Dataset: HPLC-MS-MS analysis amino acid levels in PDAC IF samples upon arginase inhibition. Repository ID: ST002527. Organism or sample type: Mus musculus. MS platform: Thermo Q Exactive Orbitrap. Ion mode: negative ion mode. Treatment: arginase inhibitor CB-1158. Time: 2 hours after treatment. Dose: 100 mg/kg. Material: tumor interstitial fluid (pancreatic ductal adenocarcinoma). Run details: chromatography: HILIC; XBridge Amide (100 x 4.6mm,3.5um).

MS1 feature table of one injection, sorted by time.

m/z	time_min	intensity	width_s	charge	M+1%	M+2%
153.8687	5.09	1.6e5	37	-	-	-
134.9003	5.09	4.6e4	10	-	-	-
127.8974	5.09	4.0e4	42	-	-	-
89.0277	5.09	3.5e4	15	-	-	-
236.8726	5.09	2.8e4	15	-	-	-
114.9364	5.12	8.5e4	30	-	-	-
159.9393	5.12	8.5e4	41	-	-	-
136.8632	5.12	6.6e4	45	-	-	-
143.9915	5.14	2.4e5	45	-	-	-
171.8744	5.14	3.4e4	26	-	-	-
61.9754	5.14	2.6e4	15	-	-	-
135.9210	5.17	8.0e5	12	-	-	-
92.9281	5.17	7.0e5	6	-	-	-
94.9251	5.17	4.2e5	6	-	-	-
134.9436	5.17	3.2e5	7	-	-	-
118.9696	5.17	3.1e5	16	-	-	-
158.9120	5.17	2.9e5	41	-	-	-
219.0147	5.17	2.8e5	26	-	-	-
137.9181	5.17	2.6e5	9	-	-	-
347.0261	5.17	2.5e5	10	-	-	-
134.8653	5.17	1.7e5	44	-	-	-
160.9355	5.17	1.5e5	22	-	-	-
254.9680	5.17	1.3e5	7	-	-	-
125.9002	5.17	1.0e5	28	-	-	-
85.0047	5.17	7.6e4	100	-	-	-
141.0114	5.17	7.5e4	32	-	-	-
124.0017	5.17	7.3e4	143	-	-	-
287.0021	5.17	5.8e4	22	-	-	-
209.8537	5.17	5.3e4	6	-	-	-
399.0070	5.17	4.0e4	18	-	-	-
163.1129	5.17	3.7e4	12	-	-	-
79.0304	5.17	3.6e4	28	-	-	-
211.8508	5.17	3.6e4	6	-	-	-
173.0093	5.19	6.4e5	13	1	7	-
99.0087	5.19	5.5e5	13	-	-	-
111.0088	5.19	5.1e5	13	-	-	-
130.9574	5.19	3.0e5	7	-	-	-
98.0247	5.19	2.5e5	26	-	-	-
135.9711	5.19	2.5e5	80	-	-	-
216.0150	5.19	2.5e5	10	-	-	-
115.0037	5.19	2.3e5	14	-	-	-
117.9288	5.19	1.8e5	7	-	-	-
135.9452	5.19	1.7e5	7	-	-	-
173.0045	5.19	1.6e5	7	-	-	-
391.9781	5.19	1.1e5	6	-	-	-
114.9342	5.19	8.7e4	7	-	-	-
83.0142	5.19	7.8e4	12	-	-	-
191.1079	5.19	5.9e4	61	-	-	-
398.0319	5.19	4.4e4	22	-	-	-
393.9748	5.19	3.8e4	6	-	-	-
62.0017	5.19	3.2e4	9	-	-	-
182.9888	5.19	2.8e4	32	-	-	-
180.0418	5.19	2.6e4	32	-	-	-
146.9855	5.19	2.5e4	9	-	-	-
241.1810	5.22	6.8e5	7	1	10	-
165.0195	5.22	5.1e5	10	1	7	-
177.0407	5.22	3.5e5	9	-	-	-
241.0306	5.22	2.8e5	6	-	-	-
243.1965	5.22	2.0e5	6	-	-	-
267.0904	5.22	1.5e5	10	-	-	-
241.0124	5.22	1.5e5	4	-	-	-
236.0785	5.22	1.2e5	6	-	-	-
191.0563	5.22	1.2e5	11	-	-	-
275.1419	5.22	1.2e5	6	-	-	-
263.0409	5.22	1.1e5	4	-	-	-
301.0518	5.22	1.1e5	10	-	-	-
394.2820	5.22	8.8e4	24	-	-	-
311.1690	5.22	7.9e4	12	-	-	-
243.0275	5.22	7.3e4	10	-	-	-
293.1760	5.22	7.0e4	10	-	-	-
137.9407	5.22	6.1e4	6	-	-	-
167.1078	5.22	5.7e4	13	-	-	-
243.0088	5.22	5.4e4	13	-	-	-
94.9906	5.22	3.4e4	9	-	-	-
241.0723	5.24	4.9e5	4	-	-	-
237.1497	5.24	3.6e5	7	-	-	-
447.1350	5.24	2.8e5	6	-	-	-
181.0508	5.24	2.2e5	7	-	-	-
163.0403	5.24	2.1e5	6	-	-	-
255.0881	5.24	2.0e5	4	-	-	-
249.0776	5.24	1.5e5	4	-	-	-
180.0669	5.24	8.8e4	7	-	-	-
313.2385	5.24	7.1e4	13	-	-	-
227.1656	5.24	6.5e4	10	-	-	-
267.0276	5.24	6.0e4	7	-	-	-
190.9488	5.26	8.4e5	6	-	-	-
333.1114	5.26	5.1e5	7	1	19	27
253.1447	5.26	4.7e5	6	-	-	-
211.1341	5.26	3.1e5	7	-	-	-
483.1771	5.26	2.7e5	7	-	-	-
335.2234	5.26	2.1e5	7	-	-	-
171.0777	5.26	2.0e5	7	-	-	-
135.0760	5.26	1.9e5	6	-	-	-
141.0922	5.26	1.8e5	9	-	-	-
183.1028	5.26	1.7e5	7	-	-	-
227.0328	5.26	1.6e5	7	-	-	-
205.1599	5.26	1.5e5	49	-	-	-
163.0767	5.26	1.4e5	7	-	-	-
497.1678	5.26	1.3e5	9	-	-	-
95.0251	5.26	1.2e5	16	-	-	-
192.9458	5.26	1.1e5	6	-	-	-
101.0326	5.26	1.1e5	6	-	-	-
270.2077	5.26	1.1e5	6	-	-	-
201.1498	5.26	1.0e5	9	-	-	-
337.2385	5.26	1.0e5	7	-	-	-
244.1377	5.26	1.0e5	6	-	-	-
285.2072	5.26	9.8e4	6	-	-	-
481.1879	5.26	9.2e4	6	-	-	-
448.1962	5.26	8.3e4	6	-	-	-
209.1184	5.26	7.9e4	8	-	-	-
315.2545	5.26	6.9e4	10	-	-	-
142.9987	5.26	6.9e4	7	-	-	-
199.1341	5.26	6.5e4	17	-	-	-
177.0924	5.26	6.2e4	6	-	-	-
126.0561	5.26	6.1e4	10	-	-	-
198.0408	5.26	6.0e4	9	-	-	-
197.1184	5.26	5.6e4	9	-	-	-
379.2500	5.26	5.4e4	6	-	-	-
170.0462	5.26	5.3e4	11	-	-	-
317.1971	5.26	5.2e4	6	-	-	-
153.0558	5.26	4.9e4	9	-	-	-
149.0245	5.26	4.7e4	9	-	-	-
221.0819	5.26	4.5e4	6	-	-	-
153.0194	5.26	4.2e4	10	-	-	-
155.0716	5.26	4.1e4	14	-	-	-
139.0766	5.26	3.2e4	11	-	-	-
101.0608	5.29	3.3e5	11	-	-	-
333.2075	5.29	2.8e5	7	1	21	-
205.0355	5.29	2.4e5	10	-	-	-
226.1450	5.29	2.0e5	7	-	-	-
114.0198	5.29	1.8e5	10	-	-	-
164.0355	5.29	1.7e5	7	-	-	-
173.1185	5.29	1.6e5	11	-	-	-
353.2340	5.29	1.5e5	8	1	25	-
252.1605	5.29	1.4e5	6	-	-	-
211.0589	5.29	1.4e5	7	-	-	-
186.0522	5.29	1.2e5	9	-	-	-
467.2027	5.29	1.2e5	7	-	-	-
399.1889	5.29	1.1e5	7	-	-	-
228.1606	5.29	1.0e5	6	-	-	-
345.2078	5.29	9.4e4	6	-	-	-
315.1969	5.29	9.3e4	6	-	-	-
283.1917	5.29	8.2e4	6	-	-	-
250.1660	5.29	8.1e4	6	-	-	-
250.1451	5.29	7.9e4	6	-	-	-
162.0562	5.29	7.4e4	10	-	-	-
193.1083	5.29	7.3e4	6	-	-	-
329.2341	5.29	7.2e4	7	-	-	-
227.1292	5.29	7.2e4	8	-	-	-
127.0767	5.29	6.9e4	13	-	-	-
201.1134	5.29	5.4e4	16	-	-	-
207.0663	5.29	4.1e4	6	-	-	-
178.0512	5.31	4.9e5	7	-	-	-
389.1919	5.31	2.6e5	7	1	23	-
355.2243	5.31	2.2e5	9	-	-	-
134.0612	5.31	2.0e5	7	-	-	-
209.0820	5.31	1.8e5	7	-	-	-
183.0161	5.31	1.7e5	7	-	-	-
414.2138	5.31	9.6e4	7	-	-	-
140.0103	5.31	9.4e4	7	-	-	-
187.0362	5.31	5.4e4	6	-	-	-
458.3490	5.31	5.0e4	6	-	-	-
192.5843	5.31	4.8e4	10	-	-	-
255.1603	5.31	4.6e4	13	-	-	-
135.0056	5.31	4.6e4	10	-	-	-
156.0457	5.31	4.4e4	9	-	-	-
137.0279	5.31	4.0e4	6	-	-	-
171.1029	5.33	7.5e5	14	1	9	-
232.0617	5.33	1.4e5	9	-	-	-
201.0631	5.33	1.1e5	7	-	-	-
487.2373	5.33	1.0e5	7	-	-	-
80.9655	5.33	6.4e4	9	-	-	-
173.0205	5.33	4.9e4	6	-	-	-
331.1919	5.33	4.1e4	13	-	-	-
234.0408	5.33	3.8e4	7	-	-	-
192.0668	5.33	2.5e4	35	-	-	-
498.2895	5.36	8.3e4	19	-	-	-
154.0372	5.36	6.4e4	7	-	-	-
160.9355	5.36	5.5e4	26	-	-	-
349.2390	5.36	3.8e4	6	-	-	-
213.0441	5.36	3.3e4	7	-	-	-
308.0084	5.36	3.0e4	6	-	-	-
236.9713	5.36	2.7e4	19	-	-	-
115.0765	5.38	7.0e5	17	1	6	9
361.1808	5.38	5.7e5	7	1	19	-
225.1609	5.38	4.4e5	10	1	13	-
121.0409	5.38	2.1e5	11	-	-	-
79.9576	5.38	2.0e5	9	-	-	-
288.1566	5.38	1.6e5	11	-	-	-
136.0118	5.38	1.2e5	9	-	-	-
327.0395	5.38	6.1e4	10	-	-	-
181.0620	5.38	5.6e4	13	-	-	-
367.0382	5.38	3.5e4	7	-	-	-
232.9894	5.38	3.4e4	6	-	-	-
213.0535	5.38	2.7e4	6	-	-	-
271.1663	5.40	1.7e5	11	-	-	-
268.1667	5.40	1.2e5	10	-	-	-
113.0609	5.40	5.1e4	39	-	-	-
222.1137	5.40	3.9e4	10	-	-	-
127.1130	5.40	3.9e4	10	-	-	-
66.0115	5.40	2.8e4	9	-	-	-
79.0304	5.40	2.6e4	37	-	-	-
179.0716	5.40	2.2e4	6	-	-	-
91.0303	5.43	3.2e5	93	-	-	-
237.0981	5.43	8.8e4	11	-	-	-
156.9979	5.43	7.9e4	7	-	-	-
257.1759	5.43	7.8e4	32	-	-	-
152.0025	5.43	4.4e4	14	-	-	-
132.9545	5.43	3.9e4	29	-	-	-
127.0514	5.43	2.9e4	33	-	-	-
169.8343	5.43	2.8e4	14	-	-	-
141.0244	5.43	2.2e4	11	-	-	-
208.9754	5.45	5.0e4	11	-	-	-
266.1608	5.45	3.0e4	11	-	-	-
175.0250	5.45	2.4e4	29	-	-	-
254.9818	5.48	7.4e5	12	1	6	4
341.2087	5.48	3.6e5	11	1	18	-
359.1902	5.48	1.9e5	13	1	24	-
183.0665	5.48	1.2e5	14	-	-	-
210.9317	5.48	9.6e4	16	-	-	-
159.9394	5.48	4.9e4	29	-	-	-
361.2145	5.48	4.0e4	14	-	-	-
220.0951	5.48	3.1e4	6	-	-	-
399.0074	5.48	2.8e4	32	-	-	-
157.0623	5.48	2.7e4	13	-	-	-
159.9924	5.48	2.3e4	14	-	-	-
119.0394	5.48	2.2e4	18	-	-	-
71.0503	5.48	2.1e4	7	-	-	-
208.9349	5.50	2.3e5	16	-	-	-
474.2648	5.50	1.3e5	16	1	24	-
335.0906	5.50	1.2e5	20	-	-	-
387.3236	5.50	6.6e4	9	-	-	-
391.9782	5.50	5.3e4	27	-	-	-
299.1137	5.50	5.0e4	25	-	-	-
250.9818	5.50	4.2e4	22	-	-	-
321.1014	5.50	4.2e4	12	-	-	-
398.0321	5.50	4.1e4	45	-	-	-
120.0568	5.50	3.9e4	23	-	-	-
393.2290	5.50	3.6e4	6	-	-	-
194.9060	5.50	3.5e4	13	-	-	-
286.9119	5.50	3.2e4	9	-	-	-
235.9972	5.50	3.1e4	19	-	-	-
245.1182	5.50	2.5e4	7	-	-	-
299.0063	5.50	2.3e4	23	-	-	-
254.0154	5.50	2.3e4	13	-	-	-
108.9020	5.52	1.1e5	20	-	-	-
197.0432	5.52	1.0e5	13	-	-	-
313.2386	5.52	8.1e4	15	-	-	-
213.0173	5.52	8.0e4	12	-	-	-
160.0405	5.52	6.3e4	35	-	-	-
135.0390	5.52	4.0e4	13	-	-	-
307.0680	5.52	3.9e4	22	-	-	-
172.9992	5.52	3.1e4	7	-	-	-
172.0617	5.52	2.9e4	9	-	-	-
278.1530	5.55	2.0e5	13	-	-	-
110.8990	5.55	8.0e4	17	-	-	-
192.9908	5.55	4.0e4	15	-	-	-
188.9729	5.55	2.6e4	7	-	-	-
232.9248	5.55	2.2e4	19	-	-	-
109.0408	5.57	7.8e4	66	-	-	-
115.0368	5.57	4.7e4	10	-	-	-
141.0790	5.57	1.9e4	16	-	-	-
309.0618	5.60	3.3e5	12	1	15	-
398.2668	5.60	3.2e5	13	1	21	-
454.2927	5.60	1.7e5	12	1	32	-
401.2413	5.60	1.4e5	13	1	23	-
217.0482	5.60	1.1e5	10	-	-	-
332.0594	5.60	8.1e4	12	-	-	-
233.0222	5.60	8.1e4	12	-	-	-
416.1934	5.60	7.5e4	10	-	-	-
125.9002	5.60	7.4e4	33	-	-	-
156.9978	5.60	7.4e4	9	-	-	-
280.1501	5.60	6.7e4	15	-	-	-
401.3010	5.60	5.7e4	7	-	-	-
225.1861	5.60	4.1e4	39	-	-	-
383.0030	5.60	3.8e4	22	-	-	-
337.0875	5.60	3.7e4	18	-	-	-
253.0753	5.60	3.3e4	13	-	-	-
126.0330	5.60	3.2e4	7	-	-	-
375.1853	5.60	3.1e4	10	-	-	-
336.0940	5.60	2.3e4	10	-	-	-
208.9042	5.60	1.9e4	10	-	-	-
136.9915	5.62	7.7e5	18	1	3	7
145.0871	5.62	1.9e5	32	-	-	-
347.0261	5.62	1.4e5	36	-	-	-
116.0517	5.62	1.1e5	25	-	-	-
356.1038	5.62	6.7e4	13	-	-	-
117.9969	5.62	5.2e4	14	-	-	-
123.0565	5.62	3.8e4	113	-	-	-
451.3071	5.62	3.1e4	15	-	-	-
334.0564	5.62	2.7e4	6	-	-	-
112.9994	5.62	2.0e4	20	-	-	-
464.3155	5.64	1.8e5	13	1	28	-
175.0978	5.64	1.0e5	22	-	-	-
329.1907	5.64	9.2e4	12	-	-	-
259.0225	5.64	6.7e4	32	-	-	-
391.2858	5.64	6.4e4	15	-	-	-
169.0872	5.64	5.0e4	72	-	-	-
287.0022	5.64	4.9e4	40	-	-	-
213.0121	5.64	3.0e4	19	-	-	-
122.0725	5.64	2.8e4	36	-	-	-
180.0417	5.64	2.7e4	18	-	-	-
311.0080	5.67	2.8e4	12	-	-	-
171.8745	5.69	3.1e4	32	-	-	-
169.0510	5.69	2.2e4	15	-	-	-
148.0616	5.69	2.2e4	24	-	-	-
333.1195	5.72	1.9e5	12	1	19	-
462.2995	5.72	1.9e5	10	1	24	-
210.9895	5.72	7.1e4	33	-	-	-
220.0384	5.72	4.8e4	16	-	-	-
465.2863	5.72	4.6e4	12	-	-	-
237.0083	5.72	3.4e4	22	-	-	-
280.1322	5.72	3.2e4	7	-	-	-
213.1133	5.72	3.2e4	19	-	-	-
223.1705	5.72	2.6e4	29	-	-	-
146.9857	5.72	2.4e4	19	-	-	-
215.0928	5.72	2.1e4	16	-	-	-
208.8742	5.72	2.1e4	17	-	-	-
383.2445	5.74	8.2e5	13	1	23	4
311.2230	5.74	3.4e5	14	1	24	-
197.0318	5.74	1.2e5	32	-	-	-
329.2338	5.74	8.4e4	17	-	-	-
187.0614	5.74	7.4e4	13	-	-	-
419.2213	5.74	7.2e4	14	-	-	-
208.9944	5.74	5.7e4	32	-	-	-
405.2056	5.74	5.6e4	24	-	-	-
210.1038	5.74	4.8e4	12	-	-	-
196.9946	5.74	3.0e4	27	-	-	-
319.1040	5.74	2.9e4	22	-	-	-
365.0370	5.74	2.9e4	9	-	-	-
186.0774	5.74	2.9e4	37	-	-	-
175.0613	5.74	2.8e4	12	-	-	-
157.0142	5.74	2.5e4	10	-	-	-
208.9992	5.74	2.5e4	19	-	-	-
209.0675	5.74	2.4e4	22	-	-	-
162.0774	5.74	2.2e4	12	-	-	-
220.0178	5.74	2.1e4	10	-	-	-
166.0229	5.74	2.0e4	7	-	-	-
186.0562	5.77	7.0e4	13	-	-	-
138.0198	5.77	6.4e4	81	-	-	-
460.2838	5.77	6.3e4	9	-	-	-
211.0015	5.77	4.5e4	19	-	-	-
117.0459	5.77	3.8e4	17	-	-	-
127.0038	5.77	2.3e4	12	-	-	-
163.0403	5.77	2.1e4	26	-	-	-
197.0224	5.79	2.6e5	12	-	-	-
284.0558	5.79	3.4e4	10	-	-	-
147.0452	5.79	2.8e4	11	-	-	-
100.0404	5.79	2.5e4	10	-	-	-
143.0463	5.79	2.4e4	11	-	-	-
144.0304	5.79	2.4e4	19	-	-	-
436.2841	5.81	5.7e5	10	1	24	-
263.0409	5.81	2.3e5	14	-	-	-
199.0194	5.81	8.4e4	14	-	-	-
320.1751	5.81	7.3e4	10	-	-	-
339.0727	5.81	7.3e4	9	-	-	-
221.0668	5.81	7.0e4	33	-	-	-
306.1591	5.81	5.5e4	9	-	-	-
374.1463	5.81	4.4e4	7	-	-	-
156.9845	5.81	4.4e4	33	-	-	-
357.1305	5.81	3.9e4	9	-	-	-
274.0206	5.81	3.7e4	21	-	-	-
308.1004	5.81	3.1e4	9	-	-	-
261.0257	5.81	2.9e4	9	-	-	-
291.0360	5.81	2.6e4	9	-	-	-
317.0994	5.81	2.3e4	10	-	-	-
165.0559	5.84	3.6e5	13	1	10	-
200.1294	5.84	2.6e5	11	1	12	-
161.0457	5.84	1.9e5	30	-	-	-
293.0548	5.84	1.3e5	14	-	-	-
189.0042	5.84	9.7e4	19	-	-	-
147.0664	5.84	9.1e4	16	-	-	-
149.0246	5.84	7.4e4	17	-	-	-
300.2006	5.84	5.8e4	8	-	-	-
159.0300	5.84	3.5e4	27	-	-	-
119.0306	5.84	2.7e4	91	-	-	-
220.0615	5.84	2.3e4	13	-	-	-
233.0182	5.84	2.3e4	11	-	-	-
155.1079	5.84	2.0e4	14	-	-	-
480.3102	5.86	7.2e5	8	1	23	-
359.2921	5.86	3.2e5	8	1	22	-
192.0828	5.86	2.2e5	22	-	-	-
331.1151	5.86	6.0e4	8	-	-	-
60.0198	5.86	5.5e4	17	-	-	-
335.2476	5.86	3.8e4	6	-	-	-
199.0976	5.86	3.7e4	52	-	-	-
243.1240	5.86	3.5e4	13	-	-	-
341.1150	5.86	3.2e4	7	-	-	-
161.0094	5.86	3.2e4	17	-	-	-
185.0750	5.88	4.0e5	13	2	14	-
476.2786	5.88	3.0e5	7	1	28	-
478.2947	5.88	2.4e5	7	-	-	-
298.1848	5.88	1.5e5	7	-	-	-
287.0886	5.88	9.2e4	11	-	-	-
151.0515	5.88	8.4e4	13	-	-	-
177.1650	5.88	6.3e4	6	-	-	-
257.0785	5.88	4.9e4	14	-	-	-
342.0946	5.88	3.2e4	10	-	-	-
173.0457	5.88	3.2e4	36	-	-	-
299.2228	5.88	2.8e4	10	-	-	-
